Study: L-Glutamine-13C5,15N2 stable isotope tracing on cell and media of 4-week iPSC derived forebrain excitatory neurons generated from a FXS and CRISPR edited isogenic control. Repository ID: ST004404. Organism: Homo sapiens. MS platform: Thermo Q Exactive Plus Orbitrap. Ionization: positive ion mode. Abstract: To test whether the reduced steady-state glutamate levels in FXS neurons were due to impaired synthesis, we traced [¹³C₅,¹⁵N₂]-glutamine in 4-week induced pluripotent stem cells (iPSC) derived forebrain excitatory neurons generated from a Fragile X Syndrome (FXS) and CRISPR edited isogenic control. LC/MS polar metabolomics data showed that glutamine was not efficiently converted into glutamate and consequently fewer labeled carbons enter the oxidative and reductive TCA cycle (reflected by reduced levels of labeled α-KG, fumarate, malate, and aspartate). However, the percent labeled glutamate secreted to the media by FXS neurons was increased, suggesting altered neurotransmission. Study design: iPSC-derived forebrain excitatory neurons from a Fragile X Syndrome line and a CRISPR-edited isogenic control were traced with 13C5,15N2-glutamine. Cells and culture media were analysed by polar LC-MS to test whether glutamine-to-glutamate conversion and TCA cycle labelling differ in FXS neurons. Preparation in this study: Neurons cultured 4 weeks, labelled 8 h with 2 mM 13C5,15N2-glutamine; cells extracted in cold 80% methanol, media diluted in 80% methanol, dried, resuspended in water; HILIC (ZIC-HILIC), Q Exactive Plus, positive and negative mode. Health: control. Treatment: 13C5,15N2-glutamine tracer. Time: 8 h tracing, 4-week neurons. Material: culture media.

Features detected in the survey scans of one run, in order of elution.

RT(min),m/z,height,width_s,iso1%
6.00,131.061,7.6e4,41,-
6.00,234.918,6.9e4,13,-
6.00,311.269,5.2e4,22,-
6.03,123.041,6.1e5,25,-
6.03,144.928,2.6e5,39,-
6.03,135.092,8.8e4,69,-
6.03,122.007,7.1e4,15,-
6.03,137.984,4.3e4,13,-
6.03,166.123,3.8e4,13,-
6.05,186.944,7.9e4,16,-
6.05,163.133,7.7e4,52,-
6.05,227.114,6.6e4,26,-
6.05,168.946,6.5e4,19,-
6.05,122.097,6.0e4,32,-
6.05,194.067,5.4e4,13,-
6.05,120.973,4.4e4,15,-
6.05,166.046,4.1e4,9,-
6.07,163.075,1.3e5,100,-
6.07,205.084,9.7e4,33,-
6.07,284.331,8.4e4,88,-
6.07,150.128,7.2e4,26,-
6.07,206.067,5.0e4,15,-
6.07,167.149,4.8e4,17,-
6.07,74.095,4.6e4,13,-
6.10,220.118,5.0e5,6,-
6.10,168.069,3.0e5,6,-
6.10,194.048,2.4e5,29,-
6.10,117.066,1.1e5,39,-
6.10,156.991,1.0e5,35,-
6.10,368.425,9.1e4,98,-
6.10,153.077,7.8e4,17,-
6.10,78.956,6.0e4,19,-
6.10,193.118,5.4e4,9,-
6.10,150.091,4.4e4,13,-
6.10,245.150,3.9e4,16,-
6.12,405.200,9.8e4,25,-
6.12,102.067,7.9e4,39,-
6.12,203.139,7.7e4,35,-
6.12,168.113,6.4e4,41,-
6.12,188.128,5.8e4,26,-
6.12,133.080,5.1e4,26,-
6.12,94.046,4.5e4,12,-
6.15,174.039,2.0e5,16,-
6.15,216.049,7.3e4,14,-
6.15,227.086,6.7e4,14,-
6.15,191.179,4.4e4,7,-
6.17,122.072,8.5e5,13,8
6.17,115.087,5.0e5,32,-
6.17,119.084,3.1e5,7,-
6.17,220.041,8.0e4,16,-
6.17,300.645,6.3e4,30,-
6.17,142.134,6.0e4,23,-
6.17,128.047,5.9e4,19,-
6.20,245.076,5.1e5,23,-
6.20,167.154,3.7e5,28,-
6.20,187.108,2.3e5,33,-
6.20,302.123,1.2e5,22,-
6.20,212.105,6.8e4,7,-
6.20,514.750,6.8e4,12,-
6.20,222.098,6.3e4,33,-
6.20,308.007,6.1e4,9,-
6.20,174.998,5.5e4,7,-
6.20,221.092,5.4e4,25,-
6.20,146.027,5.4e4,17,-
6.20,147.055,4.9e4,20,-
6.22,83.061,7.6e5,23,-
6.22,150.077,1.0e5,19,-
6.22,153.054,6.8e4,26,-
6.22,174.113,6.4e4,26,-
6.22,269.211,6.2e4,32,-
6.22,85.085,5.8e4,13,-
6.22,170.081,5.3e4,12,-
6.22,226.180,5.2e4,29,-
6.22,178.036,5.0e4,23,-
6.22,193.109,4.3e4,30,-
6.24,202.043,3.0e5,19,-
6.24,185.165,2.9e5,25,-
6.24,221.075,1.4e5,25,-
6.24,124.112,8.0e4,48,-
6.24,134.081,7.5e4,32,-
6.24,313.176,7.3e4,43,-
6.24,166.108,7.2e4,13,-
6.24,160.116,6.8e4,20,-
6.24,398.232,6.3e4,28,-
6.24,259.190,5.0e4,9,-
6.27,76.095,6.2e5,9,-
6.27,178.108,9.5e4,45,-
6.27,271.143,6.1e4,27,-
6.29,129.102,7.0e5,64,7
6.29,244.079,2.1e5,30,-
6.29,301.111,1.5e5,14,-
6.29,167.070,1.1e5,19,-
6.29,140.107,7.2e4,38,-
6.29,261.050,7.0e4,16,-
6.29,82.049,6.8e4,27,-
6.29,310.216,5.8e4,10,-
6.29,118.128,5.6e4,7,-
6.29,167.090,4.0e4,19,-
6.32,159.113,8.1e5,22,-
6.32,162.050,7.8e5,17,-
6.32,84.081,7.2e5,20,-
6.32,166.072,5.6e5,16,-
6.32,131.090,2.6e5,16,-
6.32,224.112,2.3e5,52,-
6.32,339.195,1.6e5,13,-
6.32,217.118,9.6e4,36,-
6.32,268.177,9.3e4,52,-
6.32,212.085,8.4e4,36,-
6.32,105.074,7.7e4,38,-
6.32,341.104,6.1e4,12,-
6.32,314.139,5.4e4,7,-
6.32,190.120,5.3e4,13,-
6.32,193.095,4.1e4,12,-
6.34,147.113,9.0e5,38,-
6.34,73.077,4.7e5,65,-
6.34,222.109,1.4e5,20,-
6.34,154.134,1.2e5,69,-
6.34,257.124,7.0e4,25,-
6.34,122.100,6.8e4,14,-
6.34,186.160,5.7e4,22,-
6.34,417.377,5.7e4,38,-
6.34,188.093,4.7e4,33,-
6.36,188.054,3.7e5,16,-
6.36,145.097,2.3e5,95,-
6.36,320.143,1.4e5,16,-
6.36,164.930,8.2e4,36,-
6.36,133.076,7.5e4,39,-
6.36,152.107,5.2e4,19,-
6.39,190.144,1.1e5,22,-
6.39,298.161,1.1e5,16,-
6.39,307.077,1.1e5,16,-
6.39,260.197,9.7e4,42,-
6.39,261.144,9.4e4,38,-
6.39,186.076,8.6e4,45,-
6.39,238.086,7.8e4,16,-
6.39,263.135,7.7e4,19,-
6.39,326.280,6.3e4,27,-
6.39,115.051,5.9e4,33,-
6.39,101.060,5.9e4,52,-
6.39,72.085,5.2e4,9,-
6.39,181.108,4.4e4,12,-
6.41,306.081,5.8e5,16,10
6.41,152.057,2.9e5,32,-
6.41,140.038,1.0e5,46,-
6.41,118.095,8.6e4,9,-
6.41,237.052,7.3e4,19,-
6.41,150.066,4.2e4,12,-
6.44,119.084,5.6e5,7,-
6.44,116.066,4.1e5,17,-
6.44,71.063,3.5e5,6,-
6.44,322.055,2.7e5,19,-
6.44,223.075,1.9e5,22,-
6.44,95.024,9.8e4,23,-
6.46,113.035,3.5e5,22,-
6.46,284.099,2.7e5,14,-
6.46,142.948,1.4e5,68,-
6.46,121.081,1.4e5,9,-
6.46,364.171,1.3e5,26,-
6.46,95.086,9.2e4,92,-
6.46,304.150,6.6e4,16,-
6.46,153.077,6.6e4,7,-
6.48,75.076,3.8e5,10,-
6.48,160.035,3.1e5,19,-
6.48,319.114,2.3e5,14,23
6.48,162.076,1.5e5,32,-
6.48,164.082,8.1e4,81,-
6.48,200.027,7.4e4,13,-
6.48,201.123,5.5e4,20,-
6.51,116.067,8.5e5,19,-
6.51,116.062,2.7e5,16,-
6.51,101.071,2.0e5,65,-
6.51,182.092,1.4e5,22,-
6.51,176.144,7.6e4,26,-
6.51,398.232,5.5e4,12,-
6.51,309.227,4.8e4,17,-
6.53,116.082,1.1e5,13,-
6.53,134.071,1.0e5,88,-
6.53,342.196,9.9e4,10,-
6.53,220.925,6.0e4,39,-
6.53,236.150,4.7e4,12,-
6.56,293.171,6.9e5,14,15
6.56,337.179,4.6e5,20,21
6.56,194.118,3.1e5,122,-
6.56,327.158,1.5e5,25,-
6.56,193.170,1.2e5,32,-
6.56,169.134,1.0e5,69,-
6.56,163.112,8.7e4,23,-
6.56,400.244,8.2e4,108,-
6.56,343.307,7.7e4,13,-
6.58,75.076,5.7e5,10,-
6.58,97.076,5.1e5,6,-
6.58,72.066,2.2e5,17,-
6.58,182.091,1.8e5,16,-
6.58,168.138,1.4e5,91,-
6.58,137.107,7.2e4,74,-
6.58,171.145,6.6e4,9,-
6.60,71.063,5.9e5,13,-
6.60,72.073,4.5e5,17,-
6.60,73.070,2.9e5,19,-
6.60,263.146,2.5e5,59,-
6.60,123.092,1.5e5,22,-
6.60,153.041,1.1e5,23,-
6.60,107.049,7.4e4,19,-
6.60,286.310,5.7e4,10,-
6.63,71.069,7.9e5,19,-
6.63,95.050,5.0e5,17,-
6.63,116.076,2.9e5,22,-
6.63,236.073,2.4e5,32,-
6.63,252.049,2.1e5,25,-
6.63,182.073,1.8e5,7,-
6.63,204.063,1.5e5,13,-
6.63,363.090,1.5e5,14,-
6.63,278.248,1.3e5,20,-
6.63,130.123,1.2e5,90,-
6.63,370.164,1.1e5,14,-
6.63,307.065,9.2e4,22,-
6.63,165.102,8.4e4,90,-
6.63,140.107,7.8e4,58,-
6.63,72.083,7.2e4,10,-
6.63,601.286,6.5e4,17,-
6.63,209.139,6.2e4,35,-
6.63,183.113,5.8e4,16,-
6.63,208.097,5.5e4,14,-
6.65,116.067,7.1e5,10,-
6.65,146.165,6.9e5,40,-
6.65,235.080,3.9e5,33,-
6.65,223.108,2.6e5,13,-
6.65,416.373,2.3e5,91,32
6.65,242.019,2.0e5,22,-
6.65,183.078,1.9e5,22,-
6.65,582.273,1.9e5,36,-
6.65,445.165,1.6e5,23,-
6.65,187.098,1.5e5,14,-
6.65,163.054,1.3e5,19,-
6.65,89.071,1.3e5,117,-
6.65,124.041,1.1e5,59,-
6.65,137.060,1.1e5,19,-
6.65,178.059,7.7e4,20,-
6.65,106.065,5.8e4,19,-
6.65,285.124,4.8e4,12,-
6.68,168.069,6.6e5,9,-
6.68,184.074,5.2e5,9,-
6.68,140.082,4.6e5,23,-
6.68,139.018,4.4e5,87,-
6.68,241.155,4.1e5,26,17
6.68,120.102,4.1e5,6,-
6.68,137.082,3.7e5,12,-
6.68,126.066,3.1e5,69,-
6.68,156.991,2.9e5,6,-
6.68,155.154,2.7e5,6,-
6.68,128.082,2.6e5,17,-
6.68,283.070,2.6e5,7,-
6.68,100.051,2.3e5,10,-
6.68,428.275,2.3e5,88,-
6.68,125.108,2.2e5,125,-
6.68,188.071,2.2e5,7,-
6.68,154.098,2.2e5,10,-
6.68,167.093,1.9e5,13,-
6.68,138.066,1.8e5,53,-
6.68,116.083,1.7e5,17,-
6.68,99.067,1.7e5,10,-
6.68,116.058,1.7e5,12,-
6.68,158.165,1.6e5,95,-
6.68,149.082,1.5e5,37,-
6.68,129.064,1.4e5,16,-
6.68,105.045,1.4e5,20,-
6.68,167.082,1.3e5,121,-
6.68,237.196,1.3e5,88,-
6.68,126.103,1.3e5,20,-
6.68,153.077,1.2e5,9,-
6.68,170.092,1.2e5,12,-
6.68,284.206,1.1e5,43,-
6.68,124.076,1.1e5,50,-
6.68,146.093,1.1e5,58,-
6.68,139.098,1.1e5,17,-
6.68,128.107,9.9e4,91,-
6.68,168.113,9.7e4,19,-
6.68,170.129,9.3e4,87,-
6.68,180.102,9.2e4,91,-
6.68,181.108,9.2e4,19,-
6.68,140.126,9.1e4,94,-
6.68,84.056,9.0e4,30,-
6.68,179.093,9.0e4,64,-
6.68,302.196,8.6e4,49,-
6.68,103.055,8.5e4,10,-
6.68,127.062,7.7e4,10,-
6.68,193.109,7.5e4,39,-
6.68,231.134,6.4e4,13,-
6.68,87.045,6.3e4,42,-
6.68,178.086,6.3e4,27,-
6.68,215.223,6.3e4,37,-
6.70,115.087,6.8e5,32,10
6.70,113.071,5.3e5,88,-
6.70,118.065,4.3e5,19,-
6.70,109.076,2.9e5,77,-
6.70,121.065,2.4e5,19,-
6.70,139.087,1.9e5,105,-
6.70,227.175,1.7e5,108,-
6.70,211.105,1.4e5,9,-
6.70,132.081,1.4e5,16,-
6.70,151.087,1.3e5,94,-
6.70,155.082,1.2e5,114,-
6.70,148.087,1.1e5,53,-
6.70,160.097,1.1e5,36,-
6.70,193.144,1.0e5,113,-
6.70,267.072,9.6e4,19,-
6.70,170.096,8.8e4,85,-
6.70,193.095,8.6e4,14,-
6.70,108.081,8.4e4,95,-
6.70,632.156,8.2e4,7,-
6.70,72.045,7.3e4,58,-
6.72,107.061,4.5e5,95,-
6.72,142.096,4.2e5,17,-
6.72,171.075,3.8e5,19,-
6.72,260.072,3.3e5,30,-
6.72,429.101,2.5e5,14,-
6.72,164.071,1.7e5,14,-
6.72,455.186,1.7e5,19,-
6.72,437.133,1.4e5,22,-
6.72,286.104,1.4e5,16,-
6.72,232.065,1.3e5,20,-
6.72,160.076,1.1e5,22,-
6.72,140.071,9.3e4,23,-
6.72,285.070,8.8e4,17,-
6.72,175.119,8.8e4,62,-
6.72,180.045,8.7e4,87,-
6.72,269.211,8.5e4,61,-
6.72,150.103,8.4e4,78,-
6.72,156.150,8.3e4,40,-
6.72,144.081,6.4e4,13,-
6.75,122.081,6.8e5,4,-
6.75,112.112,1.5e5,91,-
6.75,275.103,1.0e5,36,-
6.75,165.068,7.0e4,71,-
6.75,407.106,6.9e4,10,-
6.75,322.187,5.7e4,12,-
6.77,365.105,2.2e5,43,-
6.77,251.054,1.4e5,35,-
6.77,293.057,1.2e5,12,-
6.77,264.001,6.7e4,13,-
6.77,313.176,6.5e4,49,-
6.77,196.181,6.5e4,10,-
6.77,285.083,6.3e4,9,-
6.77,157.170,5.8e4,22,-
6.80,147.113,6.7e5,25,-
6.80,89.108,4.7e5,77,-
6.80,125.071,4.4e5,22,-
6.80,162.103,1.9e5,10,-
6.80,299.065,8.1e4,20,-
6.80,78.956,4.8e4,17,-
6.80,186.112,4.5e4,9,-
6.82,255.101,8.4e5,12,-
6.82,277.083,3.9e5,12,-
6.82,153.139,3.6e5,22,-
6.82,148.097,3.4e5,75,-
6.82,248.027,2.5e5,17,-
6.82,136.112,1.7e5,27,-
6.82,200.184,1.6e5,115,-
6.82,300.159,1.6e5,10,-
6.82,181.097,7.1e4,16,-
6.82,212.106,6.3e4,13,-
6.82,328.296,5.9e4,25,-
6.82,332.009,5.7e4,6,-
6.84,229.155,8.7e5,22,11
6.84,164.067,5.2e5,91,-
6.84,288.203,2.4e5,23,-
6.84,708.511,1.1e5,87,-
6.84,89.060,5.0e4,12,-
6.87,123.041,7.3e5,68,-
6.87,101.108,3.2e5,66,-
6.87,129.139,1.9e5,85,-
6.87,600.283,1.6e5,48,-
6.87,97.992,9.9e4,82,-
6.87,183.161,9.6e4,61,-
6.87,128.144,7.5e4,69,-
6.87,198.128,7.0e4,85,-
6.87,148.116,6.0e4,20,-
6.87,112.040,5.9e4,13,-
6.87,200.238,5.6e4,14,-
6.87,127.123,5.6e4,13,-
6.89,144.982,8.9e5,13,-
6.89,183.149,1.8e5,33,-
6.89,187.144,9.2e4,49,-
6.89,122.077,7.1e4,9,-
6.89,360.180,6.9e4,17,-
6.92,146.165,7.3e5,25,-
6.92,343.190,2.5e5,13,-
6.92,162.097,2.1e5,12,-
6.92,124.040,1.0e5,55,-
6.92,343.234,7.1e4,14,-
6.92,159.100,5.7e4,12,-
6.94,79.022,7.8e5,20,-
6.94,244.098,7.4e5,55,13
6.94,144.928,2.6e5,14,-
6.94,148.124,2.1e5,7,-
6.94,333.169,1.6e5,14,-
6.94,405.199,8.1e4,37,-
6.94,177.051,7.1e4,13,-
6.94,81.018,6.5e4,23,-
6.94,285.124,5.4e4,9,-
